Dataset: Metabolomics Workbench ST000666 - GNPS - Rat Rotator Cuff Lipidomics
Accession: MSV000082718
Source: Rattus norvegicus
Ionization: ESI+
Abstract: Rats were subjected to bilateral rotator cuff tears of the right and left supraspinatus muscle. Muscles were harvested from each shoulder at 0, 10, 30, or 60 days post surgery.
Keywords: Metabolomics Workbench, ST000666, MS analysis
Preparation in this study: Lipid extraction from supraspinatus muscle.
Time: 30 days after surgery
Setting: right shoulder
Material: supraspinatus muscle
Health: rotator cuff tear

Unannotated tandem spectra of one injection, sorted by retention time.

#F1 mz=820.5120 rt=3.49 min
816.5750 : 100
798.5660 : 22
814.5511 : 22
184.0730 : 11

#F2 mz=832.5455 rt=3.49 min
816.5762 : 100
820.5256 : 95
814.5472 : 54
184.0726 : 31
798.5671 : 23
802.5200 : 18
679.4879 : 9
341.3034 : 8
661.4849 : 8
464.3166 : 7
655.5007 : 7
673.5077 : 6
774.5386 : 6
691.5031 : 6
617.5167 : 6
814.4569 : 5
796.5183 : 5
816.4903 : 5
744.4619 : 4
778.4866 : 4

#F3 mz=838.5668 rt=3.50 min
838.5595 : 100
832.5532 : 68
820.5367 : 19
184.0720 : 17
814.5433 : 8
816.5755 : 7
832.1917 : 6
655.4952 : 5
779.4907 : 3

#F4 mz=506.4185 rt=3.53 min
506.4221 : 100
165.0900 : 35
149.0226 : 35
391.2878 : 24
488.4107 : 15
151.0742 : 10
279.1602 : 6
408.9871 : 5
167.0328 : 5
195.0361 : 5
373.0595 : 4
197.0379 : 4
390.9698 : 3
196.0388 : 2
429.3655 : 2
417.3678 : 2
391.3182 : 2
446.3883 : 1

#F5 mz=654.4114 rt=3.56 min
310.3114 : 100
654.4157 : 63
293.2840 : 15
275.2738 : 9

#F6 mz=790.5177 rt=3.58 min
772.5529 : 100
184.0734 : 76
788.5483 : 15
788.0556 : 6
690.4734 : 5

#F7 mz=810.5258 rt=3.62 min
616.1785 : 100
810.5292 : 50
751.4536 : 12
627.4592 : 9
794.5191 : 7

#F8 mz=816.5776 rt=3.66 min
816.5768 : 100
798.5668 : 21
184.0727 : 14
796.5231 : 4
813.9991 : 1

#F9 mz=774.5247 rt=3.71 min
774.5328 : 100
756.5217 : 25
615.5001 : 13
184.0725 : 12
738.5094 : 4
633.5076 : 3
634.4105 : 1

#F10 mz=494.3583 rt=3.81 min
494.3630 : 100
367.3338 : 47
385.3524 : 37
322.3436 : 34
385.3311 : 14
255.2100 : 14
159.1189 : 12
173.1378 : 10
385.4019 : 9
215.1804 : 8
233.2281 : 7
367.3518 : 6
147.1152 : 5
367.3127 : 4
213.1625 : 3
159.1089 : 3
476.3528 : 2
175.1468 : 2

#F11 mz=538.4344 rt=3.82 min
494.3613 : 100
421.3682 : 88
512.3971 : 69
495.3645 : 54
467.3732 : 35
449.3603 : 29
322.3455 : 27
477.3644 : 26
379.3674 : 26
379.3488 : 25
363.3232 : 25
407.3475 : 23
494.2976 : 22
340.3571 : 22
155.0744 : 19
333.2666 : 19
403.3626 : 18
375.3250 : 18
476.3551 : 17
431.3484 : 16
367.3344 : 15
385.3516 : 13
323.3285 : 12
161.1315 : 11
351.3303 : 11
421.3993 : 11
368.3752 : 10
477.3480 : 8

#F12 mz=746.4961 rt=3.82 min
405.3738 : 100
746.5004 : 41
605.4781 : 22
598.4290 : 16
545.3826 : 12
566.4175 : 11
538.4246 : 10
429.3781 : 8
372.0543 : 8
566.4448 : 5
371.0546 : 4

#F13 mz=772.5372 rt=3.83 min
405.3732 : 100
746.4969 : 80
605.4770 : 57
754.5260 : 45
184.0728 : 30
598.4371 : 26
631.4925 : 26
746.3580 : 15
545.3920 : 14
728.4964 : 14
746.5370 : 13
293.2104 : 12
613.4781 : 12
372.0596 : 9
566.4166 : 9
471.3707 : 7
538.4272 : 7
421.3758 : 6
527.3796 : 5
605.4431 : 5
746.4118 : 5
470.3751 : 5
313.2861 : 5
494.3745 : 4

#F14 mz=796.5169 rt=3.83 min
772.5334 : 100
746.5032 : 29
184.0727 : 28
405.3723 : 26
605.4775 : 25
631.4968 : 20
754.5331 : 20
778.5213 : 13
613.4759 : 10
598.4362 : 9
655.4872 : 7
637.4844 : 6
293.2137 : 6
794.0248 : 4
545.3827 : 4

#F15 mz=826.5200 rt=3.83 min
826.5101 : 100
796.5342 : 73
772.5338 : 35
767.4286 : 12
184.0731 : 10
746.5021 : 9
631.4971 : 7
632.1793 : 7
605.4767 : 6
405.3737 : 5
754.5242 : 5
637.4800 : 5
778.5095 : 5
613.4794 : 5
772.5924 : 3

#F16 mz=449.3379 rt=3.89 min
336.3268 : 100
449.3389 : 70
59.0631 : 63
319.3015 : 56
301.2894 : 17
255.0027 : 15
431.0263 : 14
388.9760 : 10
346.9263 : 6
195.0347 : 6
184.0718 : 5
389.2606 : 5
273.0108 : 5
335.2821 : 4
262.8316 : 4
260.8163 : 4

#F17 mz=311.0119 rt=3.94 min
269.0069 : 100
146.8718 : 90
148.8875 : 87
250.9909 : 80
293.0049 : 63
294.1756 : 31
269.0792 : 30
59.0621 : 28
232.9866 : 28
55.0582 : 18
253.0787 : 10
241.9829 : 9
59.0716 : 9

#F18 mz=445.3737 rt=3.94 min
269.0030 : 100
250.9932 : 81
427.3703 : 72
311.0179 : 55
417.3715 : 47
311.2616 : 41
403.3615 : 40
165.0903 : 37
148.8894 : 36
311.2955 : 32
195.0327 : 28
311.1984 : 26
385.3492 : 26
146.8750 : 25
193.1910 : 24
311.2535 : 22
151.0745 : 20
259.2077 : 20
167.0667 : 19
359.0294 : 19
341.0297 : 18
177.0908 : 18
251.0604 : 16
245.1806 : 15
232.9806 : 15
191.1083 : 15
179.0376 : 13
311.1602 : 13

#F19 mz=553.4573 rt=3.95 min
445.3696 : 100
553.4543 : 38
59.0633 : 33
445.3069 : 23
417.3752 : 22
177.1016 : 15
165.0900 : 15
427.3530 : 14
385.3523 : 13
445.1300 : 11
359.0341 : 11
445.3425 : 11
427.3709 : 11
184.0722 : 10
221.1244 : 9
311.0204 : 8
269.0056 : 7
305.2084 : 7
445.0113 : 7
389.3083 : 6
195.0334 : 5
445.4771 : 5
429.0883 : 5
401.3631 : 5
385.3288 : 5
207.1366 : 4
203.0841 : 4
263.1951 : 4

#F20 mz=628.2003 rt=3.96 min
371.1017 : 100
355.0710 : 76
628.1936 : 45
223.0634 : 33
445.1216 : 30
445.3666 : 19
285.0074 : 19
299.0609 : 18
429.0929 : 17
359.0270 : 16
553.4534 : 15
281.0496 : 13
553.4793 : 13
297.0862 : 12
445.3145 : 12
445.3967 : 11
225.0439 : 10
266.9979 : 9
553.4081 : 9
427.3629 : 7
553.3299 : 7
341.0144 : 7
389.1128 : 6
553.4258 : 6
593.1499 : 6
553.3572 : 4

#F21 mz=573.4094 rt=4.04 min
399.3264 : 100
573.4168 : 36
399.2494 : 30
59.0628 : 13
299.1618 : 9
195.0365 : 8
199.0706 : 6
325.3219 : 6
429.0470 : 5
338.9720 : 5

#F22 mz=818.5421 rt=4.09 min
796.5512 : 100
184.0724 : 21
800.5812 : 14

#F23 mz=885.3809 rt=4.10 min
818.5860 : 100
796.5511 : 33
800.5803 : 18
885.3688 : 14
184.0717 : 8
759.4595 : 5

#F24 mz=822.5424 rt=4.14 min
804.5546 : 100
184.0728 : 32
681.5073 : 8
663.4989 : 7
763.4847 : 5
639.4945 : 4

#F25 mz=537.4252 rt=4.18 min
537.4284 : 100
479.3763 : 69
59.0626 : 28
419.3544 : 22
461.3643 : 11
293.2159 : 4
479.3246 : 4
307.2263 : 3
321.2458 : 3
195.0353 : 3
335.2602 : 3
265.1828 : 3
238.9993 : 3

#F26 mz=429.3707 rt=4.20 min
371.0549 : 100
195.0355 : 60
329.0074 : 24
371.3159 : 14
429.3726 : 14
310.9972 : 10
268.9501 : 7
59.0632 : 7
259.1921 : 7
353.0468 : 7

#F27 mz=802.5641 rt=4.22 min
802.5618 : 100
782.5569 : 34
184.0731 : 13
784.5583 : 7
661.4832 : 4
617.5176 : 4
764.5282 : 2

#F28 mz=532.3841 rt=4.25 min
399.3276 : 100
399.2498 : 40
532.3858 : 35
381.3150 : 20
299.1650 : 12
338.9696 : 12
199.0714 : 8
515.3596 : 5
195.0380 : 5
370.3305 : 5
382.3721 : 4

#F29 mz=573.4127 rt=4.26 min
532.3856 : 100
399.3266 : 82
573.4152 : 75
195.0334 : 37
399.2508 : 34
532.3412 : 34
429.0478 : 31
532.4453 : 30
59.0616 : 20
469.0891 : 20
532.3036 : 19
515.3710 : 13
411.0336 : 12
513.2437 : 11
337.2120 : 10
515.3474 : 10
381.3162 : 10
532.2627 : 9
473.3682 : 8
403.2367 : 8
217.0188 : 7
513.2015 : 7
497.4222 : 7
370.3299 : 6
244.0938 : 6
532.2411 : 6
299.1578 : 5
379.0591 : 5

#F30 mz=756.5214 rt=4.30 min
756.5324 : 100
580.4349 : 58
184.0729 : 23
615.5056 : 5
562.4240 : 5
738.5153 : 4
